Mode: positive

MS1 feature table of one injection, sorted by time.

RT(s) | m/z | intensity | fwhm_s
738 | 142.991 | 1.2e1 | 9
739 | 184.983 | 3.3e1 | 9
740 | 128.953 | 1.6e1 | 6
741 | 335.256 | 2.3e1 | 12
741 | 101.505 | 1.1e1 | 8
742 | 186.966 | 3.1e1 | 6
743 | 165.989 | 1.4e1 | 6
744 | 223.992 | 1.3e1 | 6
745 | 182.969 | 2.2e1 | 4
745 | 125.966 | 1.0e1 | 7
747 | 141.985 | 2.4e1 | 6
747 | 165.987 | 1.5e1 | 5
748 | 241.887 | 1.6e1 | 5
748 | 128.951 | 1.8e1 | 12
748 | 145.961 | 1.8e1 | 4
749 | 340.356 | 1.1e1 | 10
749 | 182.963 | 1.8e1 | 5
749 | 243.885 | 1.7e1 | 9
750 | 141.961 | 5.0e1 | 12
750 | 113.965 | 3.4e1 | 28
751 | 137.966 | 9.1e0 | 6
752 | 158.961 | 3.9e1 | 6
753 | 301.139 | 3.1e1 | 4
753 | 276.050 | 9.1e0 | 3
755 | 182.969 | 2.4e1 | 7
755 | 141.989 | 2.3e1 | 8
755 | 223.988 | 1.5e1 | 3
755 | 140.955 | 1.2e1 | 7
755 | 101.507 | 9.1e0 | 6
756 | 149.023 | 3.4e1 | 10
756 | 112.960 | 1.2e1 | 5
758 | 301.141 | 2.6e1 | 4
758 | 178.992 | 9.1e0 | 3
759 | 243.885 | 2.0e1 | 5
759 | 158.964 | 3.9e1 | 9
760 | 138.979 | 1.4e1 | 4
760 | 223.989 | 1.5e1 | 6
761 | 165.990 | 1.5e1 | 7
762 | 141.960 | 3.6e1 | 6
762 | 156.994 | 1.6e1 | 3
763 | 100.012 | 1.7e1 | 3
763 | 128.952 | 1.6e1 | 12
764 | 284.910 | 9.5e0 | 4
764 | 101.075 | 1.4e1 | 4
765 | 178.993 | 1.1e1 | 4
765 | 186.970 | 3.9e1 | 5
766 | 143.960 | 3.7e1 | 7
766 | 165.985 | 1.6e1 | 11
766 | 137.962 | 1.3e1 | 6
766 | 108.020 | 9.1e0 | 3
766 | 140.955 | 1.2e1 | 9
766 | 313.897 | 1.0e1 | 5
767 | 100.011 | 1.5e1 | 20
768 | 101.068 | 1.8e1 | 4
769 | 223.991 | 1.6e1 | 5
770 | 117.957 | 1.5e1 | 11
770 | 115.965 | 3.4e1 | 30
770 | 154.962 | 1.5e1 | 3
770 | 156.987 | 1.3e1 | 5
770 | 149.025 | 9.1e0 | 7
771 | 243.881 | 2.2e1 | 8
771 | 340.352 | 1.3e1 | 11
771 | 258.885 | 1.1e1 | 5
771 | 114.014 | 9.1e0 | 5
772 | 112.515 | 3.2e1 | 40
772 | 140.995 | 3.1e1 | 9
772 | 429.310 | 9.1e0 | 6
772 | 113.963 | 2.5e1 | 8
772 | 286.906 | 1.3e1 | 3
772 | 101.070 | 1.2e1 | 15
773 | 158.962 | 3.7e1 | 18
774 | 284.915 | 1.2e1 | 4
774 | 223.994 | 1.4e1 | 5
775 | 137.966 | 1.0e1 | 4
776 | 335.259 | 1.3e1 | 4
776 | 531.266 | 2.8e1 | 8
776 | 245.880 | 1.4e1 | 10
777 | 130.976 | 9.1e0 | 6
778 | 338.274 | 2.0e1 | 5
778 | 178.992 | 1.3e1 | 7
778 | 141.984 | 2.7e1 | 4
779 | 313.900 | 1.6e1 | 5
779 | 113.965 | 3.0e1 | 23
779 | 182.964 | 2.6e1 | 13
780 | 143.960 | 4.3e1 | 17
780 | 186.971 | 2.5e1 | 4
780 | 509.284 | 2.3e1 | 8
780 | 145.955 | 2.1e1 | 11
780 | 491.276 | 1.1e1 | 4
781 | 223.989 | 1.8e1 | 4
781 | 165.988 | 2.1e1 | 20
781 | 117.963 | 1.7e1 | 11
782 | 241.881 | 2.3e1 | 11
782 | 100.959 | 1.3e1 | 3
782 | 128.952 | 1.2e1 | 6
785 | 141.986 | 3.1e1 | 4
786 | 223.990 | 1.7e1 | 8
786 | 142.991 | 1.5e1 | 5
786 | 101.508 | 1.2e1 | 8
786 | 137.965 | 1.8e1 | 5
786 | 149.026 | 1.0e1 | 2
787 | 158.961 | 3.2e1 | 15
787 | 115.966 | 2.9e1 | 17
787 | 284.913 | 1.3e1 | 8
787 | 117.959 | 1.3e1 | 8
788 | 111.968 | 1.4e1 | 5
788 | 313.907 | 1.1e1 | 7
789 | 243.885 | 2.6e1 | 21
791 | 101.007 | 1.0e1 | 16
792 | 241.883 | 2.2e1 | 11
792 | 117.963 | 1.4e1 | 9
792 | 149.024 | 1.3e1 | 5
793 | 100.011 | 1.9e1 | 5
793 | 184.985 | 5.3e1 | 59
793 | 182.968 | 2.8e1 | 6
795 | 223.986 | 1.8e1 | 4
795 | 125.968 | 9.5e0 | 2
795 | 141.959 | 3.3e1 | 12
796 | 337.275 | 2.4e1 | 5
796 | 165.991 | 1.9e1 | 7
796 | 139.022 | 9.1e0 | 4
797 | 112.514 | 2.8e1 | 5
797 | 115.963 | 2.8e1 | 3
798 | 639.151 | 9.1e0 | 4
798 | 156.989 | 1.3e1 | 4
799 | 101.072 | 1.9e1 | 10
799 | 128.947 | 1.1e1 | 3
799 | 117.957 | 1.2e1 | 5
800 | 158.961 | 3.2e1 | 10
801 | 165.986 | 1.7e1 | 7
801 | 141.983 | 3.3e1 | 11
801 | 101.066 | 2.0e1 | 3
802 | 158.965 | 2.4e1 | 10
802 | 313.906 | 1.3e1 | 5
802 | 142.991 | 1.8e1 | 5
802 | 286.905 | 9.1e0 | 5
803 | 111.978 | 1.0e1 | 7
804 | 111.519 | 5.3e1 | 49
804 | 140.996 | 4.0e1 | 18
804 | 243.887 | 3.1e1 | 12
805 | 155.001 | 1.0e1 | 4
806 | 112.516 | 3.6e1 | 66
806 | 243.883 | 3.1e1 | 9
806 | 284.910 | 2.0e1 | 7
807 | 145.956 | 2.4e1 | 14
807 | 184.983 | 5.2e1 | 5
807 | 143.961 | 5.0e1 | 30
807 | 186.978 | 3.2e1 | 6
808 | 117.964 | 1.3e1 | 5
808 | 141.980 | 5.5e1 | 5
808 | 241.888 | 2.5e1 | 3
808 | 245.884 | 1.6e1 | 4
808 | 128.950 | 1.5e1 | 3
808 | 149.026 | 1.0e1 | 2
809 | 165.990 | 2.4e1 | 7
809 | 154.986 | 1.6e1 | 3
810 | 154.958 | 9.9e0 | 4
810 | 182.966 | 2.8e1 | 3
810 | 245.879 | 1.5e1 | 4
811 | 138.979 | 1.2e1 | 4
811 | 101.070 | 1.7e1 | 10
811 | 167.985 | 1.0e1 | 3
812 | 128.955 | 1.3e1 | 4
812 | 117.958 | 1.8e1 | 3
812 | 286.909 | 1.1e1 | 6
813 | 113.014 | 3.2e1 | 50
813 | 241.883 | 2.0e1 | 5
813 | 473.261 | 2.0e1 | 6
814 | 223.991 | 2.1e1 | 6
814 | 137.965 | 1.1e1 | 6
815 | 140.999 | 3.9e1 | 4
815 | 186.980 | 2.4e1 | 5
815 | 271.090 | 1.3e1 | 4
815 | 154.963 | 1.3e1 | 4
815 | 337.273 | 3.1e1 | 9
815 | 125.966 | 1.1e1 | 6
816 | 182.964 | 3.0e1 | 7
816 | 138.975 | 1.2e1 | 6
816 | 270.595 | 1.0e1 | 5
816 | 541.188 | 3.4e1 | 10
816 | 142.985 | 1.3e1 | 5
816 | 291.611 | 1.0e1 | 3
817 | 491.269 | 2.8e1 | 6
817 | 466.261 | 2.6e1 | 5
817 | 117.959 | 1.4e1 | 9
817 | 965.517 | 1.2e1 | 5
817 | 291.114 | 1.1e1 | 7
818 | 140.994 | 3.4e1 | 5
818 | 142.989 | 2.0e1 | 19
819 | 483.270 | 3.7e1 | 7
819 | 290.608 | 2.4e1 | 10
819 | 270.095 | 3.5e1 | 13
820 | 302.976 | 4.2e1 | 10
820 | 140.998 | 3.5e1 | 5
820 | 113.963 | 1.6e1 | 4
820 | 101.506 | 1.0e1 | 9
820 | 141.956 | 2.8e1 | 4
820 | 466.267 | 2.4e1 | 7
820 | 271.094 | 1.5e1 | 5
820 | 965.541 | 1.4e1 | 5
820 | 137.966 | 1.2e1 | 6
821 | 540.182 | 2.0e1 | 4
821 | 639.125 | 1.8e1 | 8
821 | 507.245 | 1.3e1 | 5
821 | 223.985 | 1.9e1 | 8
822 | 186.979 | 3.2e1 | 5
822 | 113.013 | 2.8e1 | 3
822 | 537.184 | 1.7e1 | 7
823 | 337.278 | 1.6e1 | 7
824 | 313.252 | 1.1e1 | 3
825 | 165.990 | 2.2e1 | 11
825 | 101.071 | 1.8e1 | 7
826 | 140.994 | 4.1e1 | 13
827 | 100.955 | 1.3e1 | 4
828 | 137.963 | 1.3e1 | 4
829 | 245.881 | 2.3e1 | 6
829 | 113.967 | 2.1e1 | 4
829 | 165.987 | 1.8e1 | 9
829 | 417.241 | 1.4e1 | 5
830 | 243.883 | 3.8e1 | 21
830 | 110.016 | 2.4e1 | 4
830 | 115.964 | 3.5e1 | 16
831 | 114.015 | 1.1e1 | 7
833 | 125.966 | 1.1e1 | 7
833 | 110.018 | 1.6e1 | 4
834 | 101.507 | 1.8e1 | 10
834 | 142.992 | 2.0e1 | 8
835 | 158.962 | 1.5e1 | 3
836 | 243.885 | 4.4e1 | 14
836 | 284.902 | 1.9e1 | 4
836 | 144.982 | 1.1e1 | 3
836 | 137.961 | 1.1e1 | 5
837 | 256.914 | 1.5e1 | 7
837 | 141.958 | 2.2e1 | 8
837 | 149.023 | 9.1e0 | 6
838 | 156.990 | 1.6e1 | 14
838 | 355.284 | 1.1e1 | 6
838 | 223.988 | 2.2e1 | 7
838 | 125.970 | 9.1e0 | 4
839 | 101.011 | 9.1e0 | 6
839 | 165.989 | 2.2e1 | 4
840 | 141.982 | 4.5e1 | 9
840 | 466.421 | 1.4e1 | 4
840 | 313.902 | 1.1e1 | 3
840 | 110.019 | 2.0e1 | 10
841 | 117.961 | 2.1e1 | 22
841 | 566.555 | 1.1e1 | 6
842 | 182.967 | 3.8e1 | 34
842 | 284.907 | 2.5e1 | 11
843 | 137.966 | 1.0e1 | 3
843 | 526.424 | 1.0e1 | 4
843 | 576.548 | 9.1e0 | 6
843 | 630.588 | 9.1e0 | 6
844 | 110.016 | 1.8e1 | 41
844 | 101.070 | 1.9e1 | 13
845 | 485.111 | 1.9e1 | 5
845 | 592.573 | 1.2e1 | 3
845 | 245.881 | 3.0e1 | 9
845 | 145.956 | 2.7e1 | 20
845 | 639.148 | 1.0e1 | 3
846 | 590.569 | 9.1e0 | 5
846 | 337.271 | 1.0e1 | 6
847 | 142.987 | 2.1e1 | 4
847 | 154.967 | 1.0e1 | 5
847 | 128.952 | 1.0e1 | 8
847 | 223.988 | 2.1e1 | 10
848 | 355.280 | 1.5e1 | 4
848 | 279.234 | 3.6e1 | 5
848 | 182.961 | 2.7e1 | 4
849 | 243.886 | 5.2e1 | 22
849 | 620.621 | 1.1e1 | 3
849 | 532.493 | 9.1e0 | 3
850 | 186.982 | 4.1e1 | 15
850 | 165.990 | 1.9e1 | 15
851 | 114.016 | 1.0e1 | 3
851 | 576.534 | 9.1e0 | 8
851 | 524.514 | 9.1e0 | 5
851 | 256.916 | 1.5e1 | 4
851 | 580.581 | 1.1e1 | 8
852 | 142.989 | 2.1e1 | 3
852 | 158.961 | 2.0e1 | 5
852 | 141.955 | 1.6e1 | 5
852 | 490.437 | 1.2e1 | 5
852 | 464.423 | 1.2e1 | 5
853 | 100.959 | 1.2e1 | 3
853 | 101.505 | 1.5e1 | 12
853 | 337.278 | 1.0e1 | 3
854 | 604.573 | 1.2e1 | 5
854 | 186.978 | 3.0e1 | 7
854 | 622.628 | 9.1e0 | 4
855 | 223.990 | 2.6e1 | 10
855 | 508.490 | 1.5e1 | 3
855 | 165.986 | 1.8e1 | 5
856 | 145.955 | 2.5e1 | 8
856 | 100.011 | 2.4e1 | 43
856 | 156.988 | 1.6e1 | 5
856 | 552.550 | 1.2e1 | 7
856 | 538.528 | 1.1e1 | 5
856 | 506.466 | 9.6e0 | 4
856 | 256.913 | 1.5e1 | 6
856 | 113.962 | 1.3e1 | 13
857 | 142.990 | 2.2e1 | 10
857 | 114.012 | 1.5e1 | 6
857 | 620.615 | 1.3e1 | 4
858 | 144.982 | 1.3e1 | 4
858 | 634.626 | 1.1e1 | 6
858 | 526.533 | 1.0e1 | 3
858 | 101.510 | 9.1e0 | 5
859 | 115.966 | 2.7e1 | 9
859 | 660.636 | 9.5e0 | 5
859 | 355.284 | 9.2e0 | 4
860 | 182.963 | 3.8e1 | 22
860 | 158.962 | 1.7e1 | 4
860 | 117.958 | 1.2e1 | 7
860 | 487.353 | 1.2e1 | 4
860 | 480.450 | 1.1e1 | 6
861 | 115.963 | 3.2e1 | 8
861 | 927.225 | 1.2e1 | 5
862 | 564.546 | 1.5e1 | 4
862 | 125.967 | 1.3e1 | 5
862 | 639.155 | 1.0e1 | 5
862 | 620.596 | 9.7e0 | 6
863 | 149.026 | 1.5e1 | 5
863 | 576.558 | 1.2e1 | 4
863 | 574.537 | 1.1e1 | 5
863 | 399.305 | 1.1e1 | 4
863 | 139.027 | 9.6e0 | 4
863 | 443.333 | 1.6e1 | 5
863 | 137.966 | 1.4e1 | 8
863 | 506.472 | 1.3e1 | 6
864 | 594.591 | 2.0e1 | 11
864 | 580.582 | 1.1e1 | 6
864 | 100.959 | 1.1e1 | 8
864 | 156.989 | 1.4e1 | 5
864 | 355.292 | 1.4e1 | 4
865 | 144.986 | 1.6e1 | 5
865 | 141.983 | 5.2e1 | 31
865 | 145.952 | 3.2e1 | 6
865 | 223.986 | 2.3e1 | 12
865 | 492.451 | 1.2e1 | 9
865 | 546.495 | 1.1e1 | 5
865 | 540.410 | 9.1e0 | 4
866 | 550.522 | 1.5e1 | 5
866 | 648.627 | 1.0e1 | 5
867 | 101.070 | 2.2e1 | 17
867 | 578.552 | 1.5e1 | 5
867 | 114.014 | 1.3e1 | 8
867 | 634.624 | 1.1e1 | 7
867 | 564.554 | 1.4e1 | 3
867 | 548.509 | 1.1e1 | 7
868 | 141.986 | 3.8e1 | 6
868 | 138.979 | 1.5e1 | 4
868 | 480.463 | 1.4e1 | 4
868 | 100.956 | 9.1e0 | 6
868 | 245.881 | 2.8e1 | 13
868 | 291.887 | 1.1e1 | 17
868 | 620.620 | 9.4e0 | 3
868 | 544.479 | 9.1e0 | 5
869 | 592.577 | 1.7e1 | 5
869 | 141.951 | 1.2e1 | 4
870 | 117.959 | 1.8e1 | 9
870 | 576.541 | 1.6e1 | 9
870 | 466.437 | 1.5e1 | 2
870 | 244.886 | 1.1e1 | 5
870 | 102.127 | 1.0e1 | 3
870 | 639.140 | 9.2e0 | 3
871 | 367.184 | 1.3e1 | 3
871 | 490.435 | 1.4e1 | 5
871 | 530.457 | 1.0e1 | 6
871 | 452.430 | 1.0e1 | 6
872 | 564.538 | 1.8e1 | 5
872 | 602.553 | 1.3e1 | 4
872 | 588.546 | 1.2e1 | 6
872 | 624.638 | 9.1e0 | 8
872 | 532.476 | 1.2e1 | 8
873 | 101.067 | 2.0e1 | 3
873 | 568.576 | 1.8e1 | 4
873 | 562.531 | 1.7e1 | 6
873 | 165.988 | 1.7e1 | 9
873 | 566.574 | 1.5e1 | 8
873 | 582.581 | 1.4e1 | 4
873 | 270.094 | 3.2e1 | 3
874 | 466.260 | 3.1e1 | 7
874 | 548.512 | 1.4e1 | 3
874 | 100.961 | 1.0e1 | 2
874 | 594.600 | 1.6e1 | 7
875 | 142.990 | 2.6e1 | 15
875 | 522.493 | 1.4e1 | 5
875 | 313.902 | 1.3e1 | 8
875 | 137.967 | 1.2e1 | 2
875 | 595.589 | 1.1e1 | 6
875 | 114.013 | 1.0e1 | 4
876 | 546.504 | 1.1e1 | 5
876 | 516.455 | 1.0e1 | 6
876 | 101.008 | 9.1e0 | 8
876 | 564.538 | 1.8e1 | 5
876 | 550.530 | 1.7e1 | 4
877 | 144.985 | 1.7e1 | 7
877 | 524.523 | 1.6e1 | 5
877 | 636.650 | 1.2e1 | 4
